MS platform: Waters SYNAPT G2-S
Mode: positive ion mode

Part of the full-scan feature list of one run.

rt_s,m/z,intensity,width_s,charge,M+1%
1428,470.580,4.3e2,37,-,-
1431,763.210,7.7e2,49,-,-
1431,760.564,6.2e2,46,-,-
1431,734.540,6.0e2,46,-,-
1431,372.658,4.6e2,102,-,-
1431,461.195,4.3e2,32,-,-
1436,839.642,7.8e2,37,-,-
1436,828.645,7.2e2,29,-,-
1436,368.860,5.6e2,66,-,-
1436,256.263,5.5e2,24,-,-
1436,520.137,4.6e2,37,-,-
1436,327.077,4.1e2,42,-,-
1440,829.675,1.2e3,53,-,-
1440,345.165,5.8e2,58,-,-
1440,692.486,4.8e2,32,-,-
1443,376.359,6.6e2,46,-,-
1443,162.092,4.4e2,29,-,-
1443,392.905,4.3e2,46,-,-
1443,848.767,4.1e2,58,-,-
1448,817.664,2.3e3,169,1,44
1448,260.761,5.3e2,37,-,-
1448,603.518,4.9e2,16,-,-
1448,839.660,4.5e2,29,-,-
1452,747.562,7.7e2,24,-,-
1452,761.587,6.3e2,66,-,-
1452,326.966,6.3e2,186,-,-
1452,370.387,4.2e2,49,-,-
1457,752.241,1.2e3,32,-,-
1457,787.606,8.1e2,17,-,-
1457,746.555,5.4e2,66,-,-
1457,345.141,4.3e2,44,-,-
1460,719.522,7.7e2,46,-,-
1460,542.264,5.1e2,29,-,-
1460,849.443,4.7e2,54,-,-
1460,785.606,4.1e2,20,-,-
1465,837.591,7.7e2,37,-,-
1465,556.443,4.9e2,25,-,-
1465,360.960,4.0e2,37,-,-
1472,836.245,1.2e3,25,-,-
1472,335.126,8.8e2,53,-,-
1477,759.567,8.0e2,16,-,-
